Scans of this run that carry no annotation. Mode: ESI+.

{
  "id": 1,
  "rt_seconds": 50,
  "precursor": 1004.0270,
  "ms2": [[266.1540, 24], [403.8173, 30], [456.8445, 21], [524.9668, 51], [532.8255, 24], [548.7414, 46], [662.6057, 24], [670.6329, 23], [745.8294, 34], [787.6934, 26], [789.0329, 42], [881.5485, 31], [920.5658, 26], [936.5759, 22], [943.9925, 100], [944.0494, 46], [944.9826, 20], [946.0294, 34]]
}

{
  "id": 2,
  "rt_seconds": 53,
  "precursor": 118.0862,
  "ms2": [[102.8997, 37], [118.0866, 100]]
}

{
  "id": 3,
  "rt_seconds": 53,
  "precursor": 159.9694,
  "ms2": [[97.9677, 42], [113.9630, 31], [125.0582, 50], [142.8400, 33], [143.0777, 39], [159.9680, 100]]
}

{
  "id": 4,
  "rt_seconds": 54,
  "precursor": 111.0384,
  "ms2": [[90.7390, 5], [92.5220, 49], [92.6196, 5], [98.5092, 100], [107.5200, 57]]
}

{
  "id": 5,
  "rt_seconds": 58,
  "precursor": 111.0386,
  "ms2": [[74.9741, 36], [87.0058, 84], [88.0246, 50], [97.0283, 57], [99.0129, 100]]
}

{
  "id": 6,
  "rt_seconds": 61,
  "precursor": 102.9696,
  "ms2": [[79.0190, 100], [84.9580, 81], [88.0177, 24], [97.0291, 97]]
}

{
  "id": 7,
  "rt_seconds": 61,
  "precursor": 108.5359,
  "ms2": [[86.0076, 29], [87.0015, 38], [97.5173, 34], [98.5121, 100], [99.5339, 39]]
}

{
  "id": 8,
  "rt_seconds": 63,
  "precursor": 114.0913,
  "ms2": [[90.5271, 42], [95.0517, 48], [114.0953, 100]]
}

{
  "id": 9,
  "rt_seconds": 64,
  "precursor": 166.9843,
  "ms2": [[84.9582, 39], [89.0578, 10], [96.0700, 59], [102.9704, 57], [131.0733, 51], [136.9551, 43], [148.9777, 100], [149.0598, 39]]
}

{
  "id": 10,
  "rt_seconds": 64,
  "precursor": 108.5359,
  "ms2": [[87.0084, 24], [97.5094, 7], [98.5116, 100], [105.0117, 22]]
}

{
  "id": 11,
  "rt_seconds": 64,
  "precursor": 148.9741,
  "ms2": [[109.9932, 9], [112.9483, 77], [125.9646, 66], [131.9739, 60], [148.9762, 100]]
}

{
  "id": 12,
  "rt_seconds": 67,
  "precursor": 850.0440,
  "ms2": [[138.0531, 34], [168.1121, 46], [216.9340, 40], [285.1789, 64], [297.9307, 33], [335.7943, 33], [451.9377, 36], [509.8017, 39], [514.0160, 50], [518.6822, 30], [589.6743, 30], [619.7850, 34], [655.9968, 41], [806.5570, 32], [807.9956, 100], [808.9890, 32], [809.0351, 30], [850.0522, 49]]
}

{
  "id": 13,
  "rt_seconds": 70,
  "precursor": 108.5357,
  "ms2": [[90.9494, 27], [98.5126, 100], [106.8470, 11]]
}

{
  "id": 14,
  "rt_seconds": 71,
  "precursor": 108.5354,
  "ms2": [[97.5154, 25], [98.5112, 100], [99.6173, 9]]
}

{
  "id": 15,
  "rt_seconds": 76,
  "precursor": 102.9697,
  "ms2": [[88.0233, 100], [89.6892, 21]]
}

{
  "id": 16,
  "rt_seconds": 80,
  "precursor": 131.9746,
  "ms2": [[100.9431, 4], [113.9648, 44], [114.1028, 40], [114.9729, 29], [115.0838, 32], [129.8292, 42], [131.9723, 100]]
}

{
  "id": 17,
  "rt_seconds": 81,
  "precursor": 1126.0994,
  "ms2": [[154.0916, 17], [188.0753, 24], [189.0662, 15], [205.0957, 100], [206.0990, 23], [606.9552, 20], [697.7434, 17], [706.7198, 19], [749.3246, 20], [790.0079, 14], [892.3060, 17], [904.8018, 19], [922.0090, 20], [922.9954, 20], [933.7982, 17], [944.9968, 20], [1046.7030, 17], [1081.9038, 14]]
}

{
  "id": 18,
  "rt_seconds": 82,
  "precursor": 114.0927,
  "ms2": [[101.4730, 100], [114.0926, 93]]
}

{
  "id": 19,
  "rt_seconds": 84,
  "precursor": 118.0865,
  "ms2": [[98.9873, 36], [118.0875, 100]]
}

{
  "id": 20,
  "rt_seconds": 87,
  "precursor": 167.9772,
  "ms2": [[89.0596, 53], [125.0559, 39], [131.9670, 29], [135.1211, 16], [137.0296, 5], [148.9943, 57], [149.0137, 49], [151.0966, 60], [154.0225, 43], [167.9763, 100]]
}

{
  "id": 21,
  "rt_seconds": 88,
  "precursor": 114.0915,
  "ms2": [[99.5299, 29], [114.0896, 100]]
}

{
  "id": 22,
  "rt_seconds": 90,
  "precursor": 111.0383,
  "ms2": [[79.0597, 14], [87.0024, 62], [96.0097, 67], [99.0130, 100]]
}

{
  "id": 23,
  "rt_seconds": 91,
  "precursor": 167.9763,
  "ms2": [[84.9582, 59], [96.9430, 43], [107.0876, 46], [116.9659, 48], [125.0604, 52], [130.9687, 54], [138.9937, 69], [139.9868, 46], [144.9576, 89], [149.1011, 49], [151.0949, 36], [159.9653, 30], [167.9761, 100]]
}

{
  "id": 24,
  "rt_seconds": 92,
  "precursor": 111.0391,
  "ms2": [[87.0061, 94], [96.0038, 94], [99.0150, 100], [100.0304, 48], [108.0215, 97]]
}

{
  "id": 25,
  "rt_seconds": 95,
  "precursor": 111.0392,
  "ms2": [[79.0190, 56], [87.0029, 100], [94.1102, 52], [96.0076, 39], [99.0209, 9], [108.0194, 47]]
}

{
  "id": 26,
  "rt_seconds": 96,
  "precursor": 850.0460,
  "ms2": [[211.1118, 30], [232.9265, 21], [276.9175, 25], [285.9985, 37], [411.9350, 23], [474.8251, 22], [519.0443, 20], [584.9769, 20], [601.1701, 30], [635.9532, 29], [640.2717, 25], [675.9836, 28], [732.9322, 20], [762.6387, 26], [763.6656, 19], [808.0068, 100], [809.9949, 21], [850.0409, 60]]
}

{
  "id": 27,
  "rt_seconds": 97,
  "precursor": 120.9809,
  "ms2": [[79.0154, 100], [84.9600, 76], [88.0214, 76], [105.0871, 29], [120.9793, 73]]
}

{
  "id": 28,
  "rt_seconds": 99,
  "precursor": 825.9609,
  "ms2": [[214.9155, 55], [263.9017, 61], [317.9338, 100], [429.9078, 47], [453.0667, 58], [493.5019, 32], [518.9901, 55], [600.0839, 58], [607.5087, 8], [664.7876, 59], [676.7733, 57], [702.1137, 41], [824.2789, 55]]
}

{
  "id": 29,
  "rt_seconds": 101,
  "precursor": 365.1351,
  "ms2": [[161.0508, 30], [179.0958, 46], [179.9375, 53], [192.8653, 37], [207.0189, 24], [261.0032, 29], [282.9041, 61], [299.1225, 38], [320.9110, 36], [337.1179, 35], [338.8758, 32], [339.2235, 46], [363.1780, 32], [365.1401, 100]]
}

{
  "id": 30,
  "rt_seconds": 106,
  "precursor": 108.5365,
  "ms2": [[87.0042, 16], [89.5029, 22], [96.0095, 24], [97.5113, 20], [98.5135, 100], [99.5338, 18], [106.5225, 17]]
}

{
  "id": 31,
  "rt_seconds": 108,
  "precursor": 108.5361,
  "ms2": [[87.0016, 100], [90.9455, 46], [98.0165, 54], [98.1327, 52], [98.8587, 23], [105.0137, 31]]
}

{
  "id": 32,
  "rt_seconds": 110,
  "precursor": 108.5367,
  "ms2": [[76.9981, 74], [87.0023, 35], [89.9379, 85], [89.9718, 100], [90.9474, 57], [96.0081, 84]]
}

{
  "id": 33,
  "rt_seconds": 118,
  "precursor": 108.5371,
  "ms2": [[97.5153, 50], [97.9240, 6], [98.5132, 100], [100.5439, 17], [107.0176, 20]]
}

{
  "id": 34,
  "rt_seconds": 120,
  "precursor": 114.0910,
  "ms2": [[107.9595, 32], [114.0925, 100]]
}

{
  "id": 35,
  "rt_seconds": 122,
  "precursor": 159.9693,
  "ms2": [[96.0875, 26], [97.9713, 29], [102.9804, 27], [137.9900, 22], [141.9529, 8], [141.9884, 34], [144.0448, 31], [148.9773, 37], [159.9684, 100]]
}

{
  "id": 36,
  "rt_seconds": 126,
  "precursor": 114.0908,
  "ms2": [[114.0623, 28], [114.0925, 100], [114.1918, 15]]
}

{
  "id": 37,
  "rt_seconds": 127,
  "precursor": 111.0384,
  "ms2": [[87.0019, 57], [88.0065, 49], [88.0244, 96], [90.0057, 43], [91.0289, 40], [96.0140, 83], [97.0288, 37], [98.8962, 12], [99.0144, 100], [100.0104, 21], [101.9802, 11], [105.0137, 31], [108.9553, 20]]
}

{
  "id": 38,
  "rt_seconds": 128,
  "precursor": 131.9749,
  "ms2": [[86.0943, 59], [88.0643, 20], [91.0517, 71], [99.0208, 73], [106.9189, 46], [111.0213, 93], [113.9673, 100], [114.1048, 20], [114.9621, 99], [131.9734, 65]]
}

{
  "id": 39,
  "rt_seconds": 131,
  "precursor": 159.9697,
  "ms2": [[97.9653, 56], [115.0538, 44], [122.9749, 61], [131.9761, 22], [136.9667, 56], [141.9545, 56], [141.9788, 27], [144.0661, 23], [159.9689, 100]]
}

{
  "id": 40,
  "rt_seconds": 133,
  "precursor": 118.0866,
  "ms2": [[104.9527, 5], [118.0869, 100]]
}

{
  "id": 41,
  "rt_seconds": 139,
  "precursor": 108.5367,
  "ms2": [[87.0042, 55], [90.9512, 51], [97.5178, 62], [98.5100, 100], [98.5269, 30]]
}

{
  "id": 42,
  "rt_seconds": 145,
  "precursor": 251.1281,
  "ms2": [[113.0603, 91], [172.9351, 68], [191.9250, 85], [195.0302, 71], [217.0979, 64], [217.1184, 55], [219.1060, 100], [232.0748, 48], [233.8133, 28], [234.9576, 97]]
}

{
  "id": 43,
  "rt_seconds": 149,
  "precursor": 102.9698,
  "ms2": [[79.0157, 63], [87.9170, 5], [88.0210, 100]]
}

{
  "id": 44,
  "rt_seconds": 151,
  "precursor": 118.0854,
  "ms2": [[116.9659, 32], [117.8793, 12], [117.9786, 22], [118.0861, 100]]
}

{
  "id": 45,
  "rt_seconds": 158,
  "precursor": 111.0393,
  "ms2": [[79.0184, 25], [87.0041, 100], [88.0258, 24], [96.0077, 29], [97.0701, 9], [99.0131, 88], [99.0861, 8], [99.9924, 15], [100.0322, 20], [102.0886, 14], [108.0193, 29], [109.0382, 34], [111.0368, 26]]
}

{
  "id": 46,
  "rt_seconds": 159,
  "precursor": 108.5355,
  "ms2": [[89.5066, 36], [90.9454, 27], [97.5143, 48], [98.5113, 100], [98.5426, 46], [98.5604, 26], [98.5841, 18], [99.4862, 9], [104.8385, 24]]
}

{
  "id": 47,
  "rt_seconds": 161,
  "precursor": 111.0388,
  "ms2": [[79.0154, 100], [86.0131, 95], [87.0042, 92], [96.0076, 81], [97.0114, 34], [97.0251, 77], [99.0149, 73], [99.9210, 38], [106.0409, 84]]
}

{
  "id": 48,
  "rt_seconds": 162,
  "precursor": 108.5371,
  "ms2": [[96.0057, 17], [97.5153, 57], [98.5112, 100]]
}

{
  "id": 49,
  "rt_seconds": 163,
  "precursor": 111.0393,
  "ms2": [[79.0225, 41], [83.0505, 54], [87.0049, 62], [88.0270, 47], [96.0098, 98], [99.0125, 100], [102.0324, 45], [108.0193, 45], [108.1268, 15], [109.0403, 20]]
}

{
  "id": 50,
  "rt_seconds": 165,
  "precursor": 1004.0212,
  "ms2": [[216.9221, 33], [247.7951, 35], [519.1391, 33], [550.7546, 35], [573.1135, 29], [635.2462, 44], [654.9977, 29], [722.1704, 27], [798.8290, 40], [815.9609, 30], [918.2085, 28], [922.0194, 41], [943.8900, 28], [943.9736, 100], [944.1038, 47], [944.9963, 52], [961.7894, 29], [999.6693, 27]]
}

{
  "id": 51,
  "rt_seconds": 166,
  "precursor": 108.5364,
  "ms2": [[87.0005, 22], [89.9624, 100]]
}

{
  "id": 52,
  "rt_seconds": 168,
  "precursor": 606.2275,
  "ms2": [[227.1259, 37], [235.0766, 35], [249.1123, 75], [295.0315, 39], [307.1137, 36], [345.1365, 35], [353.0999, 45], [393.7188, 51], [397.1223, 57], [397.1540, 33], [430.9554, 37], [474.0546, 35], [542.1768, 37], [562.2584, 39], [563.0034, 55], [566.8589, 35], [596.1945, 40], [606.2256, 100]]
}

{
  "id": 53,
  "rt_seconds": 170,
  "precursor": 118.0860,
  "ms2": [[116.9647, 10], [117.9634, 15], [118.0855, 100]]
}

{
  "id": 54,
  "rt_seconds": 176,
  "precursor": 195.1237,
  "ms2": [[107.0485, 88], [149.0574, 100], [157.9927, 86], [175.8728, 54], [177.0506, 84], [195.1245, 70]]
}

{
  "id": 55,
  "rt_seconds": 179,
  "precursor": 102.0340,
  "ms2": [[88.2100, 14], [89.0221, 54], [92.5240, 45], [99.5320, 100]]
}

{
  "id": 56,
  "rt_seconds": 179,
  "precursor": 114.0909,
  "ms2": [[113.0223, 32], [113.0604, 34], [114.0931, 100]]
}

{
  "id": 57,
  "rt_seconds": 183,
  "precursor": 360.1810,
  "ms2": [[105.0321, 38], [106.0369, 35], [163.0753, 100], [179.0532, 46], [188.9268, 38], [191.0201, 33], [227.1319, 39], [236.9272, 9], [263.0981, 43], [283.1749, 45], [299.1122, 34], [305.1833, 31], [314.1559, 40], [317.9160, 23], [318.1252, 35], [325.2094, 35], [327.0797, 31], [332.9117, 26]]
}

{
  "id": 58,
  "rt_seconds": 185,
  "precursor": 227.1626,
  "ms2": [[78.0799, 57], [105.0361, 73], [105.0687, 41], [107.0854, 50], [109.1068, 39], [119.0857, 66], [121.1017, 47], [123.0808, 45], [125.0982, 43], [127.0781, 46], [127.1097, 92], [147.1172, 57], [149.1374, 43], [153.0863, 45], [173.1338, 57], [191.1437, 43], [209.1494, 57], [227.1591, 100]]
}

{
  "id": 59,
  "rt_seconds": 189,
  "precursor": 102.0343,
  "ms2": [[79.0226, 74], [88.0258, 60], [97.0272, 100], [100.0423, 10]]
}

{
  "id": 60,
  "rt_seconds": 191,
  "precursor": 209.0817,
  "ms2": [[107.0362, 47], [131.0620, 37], [133.0976, 50], [139.0031, 30], [145.0295, 43], [149.0599, 57], [176.1049, 30], [177.0453, 43], [181.0486, 37], [193.0836, 16], [193.1250, 55], [209.0831, 100]]
}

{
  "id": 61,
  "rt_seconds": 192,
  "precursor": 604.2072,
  "ms2": [[181.0557, 45], [197.1515, 27], [233.0815, 30], [236.0927, 28], [296.0671, 35], [319.0301, 22], [324.0992, 31], [372.9450, 36], [383.0048, 23], [415.1638, 28], [440.1448, 30], [441.1463, 36], [497.1255, 31], [499.9707, 25], [512.9081, 23], [542.9780, 34], [545.0645, 39], [604.2054, 100]]
}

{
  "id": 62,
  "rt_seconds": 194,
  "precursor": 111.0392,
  "ms2": [[77.9974, 27], [78.8883, 33], [87.0023, 38], [88.0234, 98], [96.0076, 36], [97.0251, 33], [98.9101, 17], [99.0114, 100], [100.1059, 32], [108.0194, 52]]
}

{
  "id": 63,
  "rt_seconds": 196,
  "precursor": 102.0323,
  "ms2": [[88.0221, 100], [97.0154, 47], [97.0311, 76], [99.0249, 11]]
}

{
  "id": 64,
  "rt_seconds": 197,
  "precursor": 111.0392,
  "ms2": [[74.9759, 40], [79.0173, 56], [87.0005, 48], [88.0218, 54], [96.0077, 13], [97.0291, 52], [97.0467, 17], [98.9181, 9], [99.0119, 100], [100.0224, 44], [100.0642, 17], [100.8572, 13]]
}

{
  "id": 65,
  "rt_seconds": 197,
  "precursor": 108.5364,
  "ms2": [[87.0038, 95], [89.5067, 9], [96.0100, 71], [98.5118, 100]]
}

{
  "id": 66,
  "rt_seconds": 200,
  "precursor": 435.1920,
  "ms2": [[97.0388, 24], [107.0520, 25], [121.0405, 27], [132.9875, 20], [133.0723, 22], [139.0498, 34], [144.1091, 31], [163.1133, 22], [255.1781, 20], [260.2554, 21], [282.0654, 20], [315.1644, 22], [329.1862, 20], [359.6595, 23], [418.2288, 29], [419.0301, 15], [433.2570, 23], [435.1885, 100]]
}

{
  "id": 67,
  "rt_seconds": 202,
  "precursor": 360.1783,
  "ms2": [[105.0339, 91], [105.0667, 41], [137.0598, 35], [163.0736, 100], [209.0833, 31], [216.0125, 31], [266.9198, 30], [271.1553, 46], [285.0847, 39], [294.0522, 61], [296.1010, 47], [309.2073, 45], [312.9026, 49], [315.9341, 39], [317.2357, 43], [326.1670, 45], [331.2416, 33], [343.1191, 35]]
}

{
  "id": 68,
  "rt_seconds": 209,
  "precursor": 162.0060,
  "ms2": [[84.9626, 54], [93.8886, 71], [107.0506, 56], [108.0525, 35], [125.9848, 50], [135.1119, 27], [144.0687, 59], [145.1205, 47], [162.0084, 100]]
}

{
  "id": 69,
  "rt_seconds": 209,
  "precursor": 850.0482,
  "ms2": [[245.9370, 30], [320.9290, 30], [361.0220, 28], [364.4446, 29], [507.9229, 27], [539.1032, 30], [661.7724, 28], [675.6828, 27], [733.1266, 29], [734.7206, 27], [742.0346, 28], [761.1249, 28], [779.6027, 34], [782.8197, 27], [788.8325, 28], [807.9988, 100], [848.2390, 30], [850.0422, 37]]
}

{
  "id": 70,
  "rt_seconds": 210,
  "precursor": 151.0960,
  "ms2": [[89.0616, 60], [104.0099, 31], [107.0671, 58], [132.0608, 56], [151.0934, 100]]
}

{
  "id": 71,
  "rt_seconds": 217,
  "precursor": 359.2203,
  "ms2": [[109.0612, 28], [111.0088, 33], [127.1252, 59], [129.0624, 34], [143.1205, 37], [163.0758, 100], [164.0821, 35], [169.0878, 38], [212.1588, 34], [267.1864, 32], [295.1100, 38], [306.1739, 34], [321.8983, 28], [323.2032, 27], [324.2028, 24], [334.8587, 42], [341.2292, 30], [359.2241, 30]]
}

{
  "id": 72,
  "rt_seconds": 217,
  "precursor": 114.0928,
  "ms2": [[80.9516, 20], [97.0663, 32], [98.5980, 3], [114.0913, 100]]
}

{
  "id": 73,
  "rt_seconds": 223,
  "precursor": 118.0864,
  "ms2": [[116.9638, 15], [117.7778, 12], [118.0865, 100], [118.1751, 1]]
}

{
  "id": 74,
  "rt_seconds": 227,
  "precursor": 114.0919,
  "ms2": [[100.0243, 100]]
}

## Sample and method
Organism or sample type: Homo sapiens
MS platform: maXis
Study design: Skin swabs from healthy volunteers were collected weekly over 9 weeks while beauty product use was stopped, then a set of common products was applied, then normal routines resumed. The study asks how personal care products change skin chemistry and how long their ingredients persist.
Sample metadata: time: week 9; method: C18 positive ESI, maXis Q-TOF; clinical group: healthy; treatment: personal products resumed; material: skin swab, Armpit
Project: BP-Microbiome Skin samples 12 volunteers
